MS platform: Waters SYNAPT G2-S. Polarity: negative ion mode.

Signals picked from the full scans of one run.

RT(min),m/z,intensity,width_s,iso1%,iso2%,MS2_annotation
5.73,112.986,2.2e3,61,-,-,
5.73,400.142,2.1e3,15,-,-,
5.73,155.107,1.6e3,28,-,-,
5.73,383.134,1.4e3,28,-,-,
5.73,401.145,1.4e3,28,-,-,
5.79,377.179,2.2e3,23,-,-,
5.79,185.118,1.8e3,20,-,-,
5.87,385.185,7.9e3,16,-,-,
5.87,383.170,7.8e3,20,-,-,
5.87,415.157,3.4e3,20,-,-,
5.87,301.070,2.7e3,12,-,-,
5.87,385.149,2.4e3,16,-,-,
5.93,283.118,4.1e4,25,-,-,
5.93,243.123,1.7e3,25,-,-,
6.01,199.097,9.4e3,20,-,-,
6.01,449.200,2.9e3,21,-,-,
6.01,381.137,2.0e3,17,-,-,
6.01,409.146,1.1e3,17,-,-,
6.07,541.263,3.8e5,17,26,6,
6.07,495.222,9.4e4,13,-,-,
6.07,517.204,2.8e4,13,-,-,
6.07,609.250,2.7e4,20,28,10,
6.07,413.216,9.3e3,20,-,-,
6.07,511.253,6.2e3,37,29,-,
6.07,677.237,3.9e3,25,-,-,
6.07,625.224,3.6e3,25,-,-,
6.07,407.191,2.3e3,28,-,-,
6.07,269.175,1.9e3,15,-,-,
6.07,445.206,1.9e3,40,-,-,
6.07,429.194,1.6e3,25,-,-,
6.07,693.209,1.2e3,25,-,-,
6.07,481.207,1.2e3,17,-,-,
6.14,453.175,2.9e4,15,24,-,
6.14,345.155,1.7e4,12,20,-,
6.14,201.113,1.4e4,12,-,-,
6.14,439.160,1.4e4,12,26,-,
6.14,411.201,9.2e3,20,22,-,
6.14,317.123,5.1e3,15,-,-,
6.14,223.096,4.2e3,20,-,-,
6.14,426.193,3.0e3,20,-,-,
6.14,413.143,2.7e3,20,-,-,
6.14,385.111,2.6e3,15,-,-,
6.14,507.146,2.2e3,12,-,-,
6.14,139.113,1.3e3,12,-,-,
6.14,548.306,1.1e3,28,-,-,
6.20,387.202,2.1e4,17,-,-,
6.20,537.233,7.2e3,20,-,-,
6.20,383.153,6.7e3,17,29,-,
6.20,497.237,6.2e3,15,-,-,
6.20,431.191,6.0e3,17,20,-,
6.20,377.181,5.7e3,17,-,-,
6.20,477.233,5.7e3,28,-,-,
6.20,389.216,2.9e3,20,-,-,
6.20,443.191,2.3e3,20,22,-,
6.20,320.151,2.0e3,28,-,-,
6.20,499.214,1.8e3,33,-,-,
6.20,475.216,1.2e3,20,-,-,
6.20,235.926,1.2e3,108,-,-,
6.20,403.159,1.1e3,25,-,-,
6.26,509.274,1.5e4,20,-,-,
6.26,509.238,1.0e4,20,31,-,
6.26,385.168,8.9e3,15,-,-,
6.26,361.150,2.8e3,20,-,-,
6.26,271.121,2.8e3,20,-,-,
6.26,447.222,2.3e3,15,-,-,
6.26,253.144,2.1e3,17,-,-,
6.26,411.164,1.8e3,28,-,-,
6.26,357.155,1.7e3,17,-,-,
6.26,344.156,1.7e3,20,-,-,
6.26,231.033,1.3e3,24,-,-,
6.34,525.269,7.6e4,17,26,-,
6.34,433.206,5.7e4,13,20,-,
6.34,431.227,1.2e4,17,18,-,
6.34,455.188,1.2e4,17,20,-,
6.34,213.113,9.0e3,17,-,-,
6.34,483.258,7.6e3,17,-,-,
6.34,273.170,4.6e3,20,-,-,
6.34,425.180,3.1e3,25,-,-,
6.34,235.095,3.0e3,17,-,-,
6.34,471.160,1.4e3,17,-,-,
6.34,523.175,1.1e3,28,-,-,
6.40,539.248,2.9e5,20,25,-,
6.40,352.085,1.5e5,12,16,-,C16H18NO6S-
6.40,272.129,8.1e4,12,14,-,
6.40,387.165,5.0e4,17,18,-,
6.40,453.176,1.7e4,12,-,-,
6.40,455.152,3.9e3,25,-,-,
6.40,385.149,2.5e3,24,19,-,
6.40,521.164,1.7e3,17,-,-,
6.40,346.168,1.6e3,17,-,-,
6.40,295.165,1.4e3,32,-,-,
6.40,347.170,1.3e3,13,-,-,
6.40,405.175,1.1e3,21,-,-,
6.48,481.243,2.0e5,20,23,-,C25H37O9-
6.48,341.124,8.8e4,17,15,-,
6.48,409.111,2.5e4,17,-,-,
6.48,165.092,1.8e4,17,-,-,
6.48,549.229,1.5e4,20,-,-,
6.48,193.035,8.2e3,17,-,-,
6.48,183.103,3.8e3,28,-,-,
6.48,269.139,2.1e3,37,-,-,
6.48,246.075,2.1e3,25,27,-,
6.48,233.080,1.8e3,21,-,-,
6.48,103.004,1.4e3,28,-,-,
6.48,377.217,1.3e3,21,-,-,
6.48,291.122,1.2e3,25,-,-,
6.48,403.196,1.2e3,32,-,-,
6.54,343.139,1.4e5,12,15,-,
6.54,175.025,2.5e4,17,8,-,
6.54,411.126,2.4e4,17,17,-,
6.54,113.025,1.9e4,17,8,-,
6.54,385.168,1.2e4,20,-,-,
6.54,373.148,9.6e3,25,-,-,
6.54,477.212,3.0e3,17,-,-,
6.54,523.218,2.4e3,24,-,-,
6.54,479.113,2.3e3,12,-,-,
6.54,427.159,1.6e3,24,-,-,
6.54,247.096,1.3e3,25,-,-,
6.54,162.023,1.2e3,36,-,-,
6.54,131.035,1.1e3,17,-,-,
6.54,157.014,1.0e3,28,-,-,
6.62,329.159,3.9e5,15,-,-,
6.62,479.227,1.0e5,15,23,-,
6.62,389.180,2.3e4,15,22,-,
6.62,397.146,1.7e4,15,-,-,
6.62,167.108,1.3e4,15,-,-,
6.62,411.201,9.4e3,24,-,-,
6.62,429.211,8.4e3,15,19,-,
6.62,231.050,8.2e3,33,-,-,
6.62,523.252,6.8e3,24,34,-,
6.62,413.180,3.4e3,45,21,-,
6.62,331.139,2.3e3,15,-,-,
6.62,624.334,2.0e3,15,-,-,
6.62,366.100,1.8e3,20,32,-,
6.62,459.206,1.7e3,12,-,-,
6.68,415.196,1.5e4,20,21,-,
6.68,507.221,7.0e3,17,-,-,
6.68,505.264,4.2e3,20,-,-,
6.68,509.273,4.0e3,20,-,-,
6.68,437.178,3.7e3,17,25,-,
6.68,215.129,3.4e3,17,-,-,
6.68,375.146,3.3e3,12,-,-,
6.68,483.185,1.6e3,25,-,-,
6.68,281.140,1.4e3,28,-,-,
6.74,305.159,5.8e4,20,-,-,
6.74,319.139,1.1e4,20,-,-,
6.74,441.174,4.4e3,15,-,-,
6.74,527.247,3.7e3,15,-,-,
6.74,459.221,2.8e3,45,-,-,
6.74,487.252,1.9e3,15,-,-,
6.74,405.212,1.1e3,25,-,-,
6.74,237.111,1.0e3,25,-,-,
6.82,435.222,2.1e4,17,-,-,
6.82,481.206,2.0e4,20,-,-,
6.82,497.238,1.2e4,25,-,-,
6.82,225.113,8.7e3,17,-,-,
6.82,193.035,5.4e3,17,-,-,
6.82,271.154,4.7e3,17,-,-,
6.82,427.196,4.5e3,17,28,-,
6.82,457.205,4.4e3,25,22,-,
6.82,227.129,2.8e3,17,-,-,
6.82,391.232,1.5e3,20,-,-,
6.82,563.285,1.2e3,28,-,-,
6.82,349.200,1.2e3,28,-,-,
6.82,311.167,1.0e3,45,-,-,
6.88,565.300,1.2e4,24,29,-,
6.88,298.144,6.6e3,24,-,-,
6.88,379.103,4.1e3,21,-,-,
6.88,462.284,3.9e3,17,-,-,
6.88,297.182,3.3e3,25,-,-,
6.88,532.312,1.6e3,21,-,-,
6.88,497.200,1.5e3,20,-,-,
6.88,419.191,1.3e3,37,-,-,
6.88,499.291,1.3e3,17,-,-,
6.88,333.155,1.1e3,20,-,-,
6.95,495.222,3.7e4,17,-,-,
6.95,567.315,3.2e4,17,32,-,
6.95,463.233,2.4e4,13,23,-,
6.95,429.176,1.4e4,24,22,-,
6.95,331.175,1.4e4,17,18,-,
6.95,446.290,1.3e4,13,25,-,
6.95,467.263,1.3e4,21,-,-,
6.95,411.201,1.0e4,17,20,-,
6.95,367.139,9.6e3,17,-,-,
6.95,511.217,8.7e3,17,-,-,
6.95,531.219,2.2e3,25,-,-,
6.95,497.274,2.1e3,17,50,-,
6.95,514.276,1.4e3,17,-,-,
6.95,401.216,1.2e3,28,-,-,
7.01,511.290,1.7e5,17,26,-,
7.01,624.337,1.4e4,20,-,-,
7.01,528.262,1.1e4,21,29,10,C26H42NO8S-
7.01,229.144,2.8e3,17,-,-,
7.01,439.194,2.7e3,20,27,-,
7.01,448.304,2.3e3,17,-,-,
7.01,251.128,1.6e3,17,-,-,
7.01,343.174,1.0e3,20,-,-,
7.09,345.154,2.4e4,12,19,-,C16H25O8-
7.09,417.211,1.6e4,15,25,-,
7.09,509.236,1.1e4,15,32,-,
7.09,461.237,9.6e3,12,22,-,
7.09,413.141,7.0e3,20,-,-,
7.09,627.371,3.9e3,15,38,-,
7.09,169.123,3.0e3,25,-,-,
7.09,487.252,2.8e3,20,34,-,
7.09,483.219,1.8e3,28,-,-,
7.09,419.226,1.7e3,20,-,-,
7.09,333.204,1.5e3,28,-,-,
7.09,495.256,1.1e3,65,-,-,
7.15,465.247,2.3e5,12,-,-,C25H37O8-
7.15,413.216,6.1e4,17,20,-,
7.15,533.233,2.0e4,20,27,-,
7.15,481.203,6.4e3,17,-,-,
7.15,369.153,4.3e3,20,-,-,
7.15,287.610,1.9e3,25,46,-,
7.15,437.139,1.7e3,17,-,-,
7.15,455.226,1.2e3,17,-,-,
7.21,369.172,1.3e5,15,-,-,
7.21,471.239,3.0e4,20,-,-,
7.21,509.272,6.6e3,15,30,-,
7.21,473.240,2.8e3,25,-,-,
7.29,448.305,2.0e4,25,-,-,
7.29,280.621,3.2e3,23,42,-,
7.29,607.345,2.3e3,23,-,-,
7.29,443.226,1.5e3,41,-,-,
7.29,491.226,1.5e3,20,-,-,
7.29,447.257,1.2e3,25,-,-,
7.29,357.191,1.1e3,20,-,-,
7.35,446.290,3.0e5,12,-,-,C26H40NO5-
7.35,514.276,2.7e4,16,28,-,
7.35,611.376,3.6e3,20,-,-,
7.35,333.191,3.2e3,13,-,-,
7.35,183.139,1.4e3,35,-,-,
7.43,489.269,1.9e4,16,-,-,
7.43,419.227,6.9e3,12,-,-,
7.43,511.252,4.9e3,21,-,-,
7.43,359.170,4.8e3,16,-,-,
7.43,421.225,3.1e3,21,-,-,
7.43,433.279,2.8e3,16,-,-,
7.43,441.211,2.1e3,53,-,-,
7.48,512.267,2.5e4,16,32,-,C26H43NO7S [M-H]-
7.48,395.206,1.7e4,12,24,-,
7.48,567.316,5.4e3,16,34,-,
7.48,534.248,4.2e3,16,29,-,
7.48,463.194,1.9e3,20,-,-,
7.48,243.160,1.6e3,13,-,-,
7.48,351.182,1.1e3,25,-,-,
7.56,224.062,2.9e3,41,10,-,
7.56,491.283,2.3e3,16,-,-,
7.62,381.228,1.1e3,23,-,-,
7.62,253.145,1.0e3,28,-,-,
7.89,325.183,2.0e4,33,19,6,C18H29O3S-
7.89,397.223,8.4e3,16,17,-,
7.89,293.179,7.2e3,21,16,5,
7.89,465.210,1.1e3,21,-,-,
8.14,455.245,3.6e3,12,-,-,
8.22,265.148,2.6e3,72,-,-,
8.28,288.618,1.5e3,61,32,-,
8.36,315.253,3.5e3,16,-,-,
8.42,449.253,1.7e4,16,-,-,
8.42,573.178,3.9e3,20,-,-,
8.61,233.154,3.6e3,12,-,-,
9.08,473.280,1.2e3,40,32,-,
9.16,299.258,1.9e4,13,17,-,
9.21,367.246,2.5e3,16,-,-,
9.29,311.201,3.3e4,25,-,-,C21H27O2-
9.29,297.243,1.3e3,25,-,-,
9.35,339.199,1.2e4,45,21,7,
9.43,271.227,1.5e3,53,-,-,
9.43,190.928,1.3e3,65,-,-,
9.49,194.906,1.8e3,96,-,-,
9.49,394.889,1.1e3,56,-,-,
9.55,116.928,1.6e4,157,-,-,
9.55,274.885,1.9e3,88,-,-,
9.55,337.204,1.6e3,37,-,-,
9.55,216.853,1.0e3,40,-,-,
9.63,307.194,1.3e3,45,-,-,
9.63,326.903,1.1e3,56,-,-,
9.68,117.929,2.0e3,144,-,-,
9.68,342.872,1.6e3,52,12,-,
9.68,333.135,1.1e3,28,-,-,
9.68,358.845,1.0e3,84,-,-,
9.76,265.147,1.9e4,32,13,6,
9.82,431.191,1.5e3,43,46,30,
9.90,297.152,2.8e3,65,-,-,
9.90,238.835,1.9e3,63,-,-,
9.96,306.822,1.5e3,73,32,-,
10.02,100.934,6.7e3,196,-,-,
10.02,102.957,1.3e3,249,-,-,
10.10,222.840,1.1e3,68,-,-,
10.15,355.157,5.6e4,16,-,-,
10.23,200.858,2.8e3,92,-,-,
10.37,144.923,5.1e3,129,-,-,
10.70,409.310,1.7e3,21,-,-,
10.76,383.189,1.7e4,12,-,-,
12.02,321.173,2.7e3,31,18,-,
12.76,279.163,1.0e3,36,16,-,
12.82,309.173,2.7e3,28,19,-,
13.09,134.895,2.9e3,248,-,-,
13.17,311.168,8.9e3,52,19,6,C17H27O3S-
13.17,136.892,1.1e3,112,-,-,
13.23,500.842,2.5e3,20,-,-,
13.23,321.209,1.4e3,24,-,-,
13.23,806.733,1.0e3,17,-,-,
13.28,112.986,2.7e4,24,-,-,
13.28,264.934,5.8e3,20,7,12,
13.28,416.881,3.9e3,17,6,-,
13.28,788.764,3.6e3,17,-,-,
13.28,348.894,3.0e3,45,-,-,
13.28,804.737,2.7e3,17,-,-,
13.28,720.777,2.7e3,17,-,-,
13.28,652.790,2.4e3,17,-,-,
13.28,736.749,1.5e3,17,-,-,
13.28,280.907,1.4e3,17,-,-,
13.28,584.800,1.3e3,36,-,-,
13.28,790.764,1.2e3,17,-,-,
13.28,820.709,1.2e3,20,-,-,
13.28,762.761,1.2e3,17,-,-,
13.28,722.773,1.1e3,12,-,-,
13.28,196.947,1.1e3,45,-,-,
13.42,102.934,2.2e3,24,-,-,
13.42,157.931,1.3e3,20,-,-,
13.50,134.865,1.4e3,16,-,-,
13.50,194.905,1.4e3,28,-,-,
13.50,135.971,1.2e3,16,-,-,
13.56,116.928,2.6e4,16,-,-,
13.56,125.873,4.3e3,12,-,-,
13.56,117.929,3.1e3,16,-,-,
13.56,127.870,2.5e3,15,-,-,
13.56,288.619,2.1e3,16,-,-,
13.56,173.871,1.4e3,15,-,-,
13.56,261.850,1.3e3,15,-,-,
13.56,168.989,1.2e3,28,-,-,
13.70,145.931,2.3e4,28,3,-,
13.70,235.926,1.1e4,28,7,3,
13.70,352.853,9.1e3,25,11,-,
13.70,101.941,7.5e3,28,-,-,
13.70,420.841,4.1e3,25,-,-,
13.70,262.858,3.6e3,25,-,-,
13.70,195.913,3.4e3,48,-,-,
13.70,151.924,3.2e3,44,-,-,
13.70,356.830,2.9e3,25,-,-,
13.70,207.931,2.0e3,28,-,-,
13.70,307.856,1.9e3,23,-,-,
13.70,289.885,1.6e3,60,-,-,
13.70,350.858,1.5e3,12,10,-,
13.70,143.936,1.4e3,40,-,-,
13.70,225.897,1.4e3,20,-,-,
13.70,263.865,1.2e3,23,-,-,
13.70,488.828,1.1e3,31,-,-,
13.70,365.884,1.1e3,33,-,-,
13.70,149.908,1.1e3,28,-,-,
13.70,482.811,1.0e3,15,-,-,
13.75,135.902,1.8e3,20,-,-,
13.75,424.817,1.7e3,28,-,-,
13.83,239.903,7.3e3,44,14,6,
